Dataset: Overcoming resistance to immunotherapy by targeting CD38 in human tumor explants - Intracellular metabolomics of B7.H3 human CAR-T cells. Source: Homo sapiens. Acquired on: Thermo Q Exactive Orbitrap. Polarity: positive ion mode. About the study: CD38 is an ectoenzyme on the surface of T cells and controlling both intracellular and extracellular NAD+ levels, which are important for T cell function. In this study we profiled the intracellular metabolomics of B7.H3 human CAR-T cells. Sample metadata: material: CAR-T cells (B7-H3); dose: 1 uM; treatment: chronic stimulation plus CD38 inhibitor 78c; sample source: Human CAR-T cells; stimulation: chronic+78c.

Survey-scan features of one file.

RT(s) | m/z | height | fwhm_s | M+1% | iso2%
102 | 798.535 | 4.2e5 | 12 | - | -
102 | 433.353 | 3.7e5 | 9 | - | -
103 | 427.304 | 1.3e6 | 17 | - | -
103 | 675.544 | 1.1e6 | 21 | 41 | -
103 | 355.285 | 8.2e5 | 14 | - | -
103 | 685.578 | 7.6e5 | 10 | - | -
103 | 390.322 | 5.7e5 | 17 | - | -
103 | 400.255 | 5.5e5 | 13 | - | -
103 | 816.641 | 4.8e5 | 23 | - | -
103 | 794.570 | 4.6e5 | 18 | - | -
103 | 573.340 | 4.6e5 | 16 | - | -
103 | 390.113 | 4.4e5 | 13 | - | -
103 | 331.285 | 4.1e5 | 15 | - | -
103 | 670.385 | 4.0e5 | 7 | - | -
103 | 505.412 | 3.4e5 | 14 | - | -
103 | 665.533 | 3.1e5 | 12 | - | -
103 | 758.223 | 3.1e5 | 15 | - | -
103 | 191.144 | 2.9e5 | 17 | - | -
105 | 814.688 | 1.0e6 | 30 | 47 | -
105 | 362.291 | 9.5e5 | 15 | 29 | -
105 | 438.198 | 8.9e5 | 16 | - | -
105 | 345.264 | 7.3e5 | 15 | - | -
105 | 313.274 | 7.1e5 | 17 | - | -
105 | 397.202 | 6.9e5 | 16 | 38 | -
105 | 550.352 | 6.4e5 | 17 | - | -
105 | 452.285 | 6.2e5 | 18 | - | -
105 | 770.504 | 6.1e5 | 9 | - | -
105 | 209.154 | 5.6e5 | 35 | - | -
105 | 78.175 | 5.3e5 | 22 | - | -
105 | 596.336 | 5.1e5 | 18 | - | -
105 | 343.154 | 5.1e5 | 14 | - | -
105 | 823.641 | 5.0e5 | 18 | 68 | -
105 | 455.335 | 4.9e5 | 16 | - | -
105 | 706.594 | 4.9e5 | 27 | - | -
105 | 537.216 | 4.7e5 | 15 | - | -
105 | 535.217 | 4.7e5 | 15 | - | -
105 | 107.086 | 4.7e5 | 18 | - | -
105 | 775.640 | 4.3e5 | 27 | - | -
105 | 243.183 | 4.2e5 | 15 | - | -
105 | 322.202 | 3.9e5 | 12 | - | -
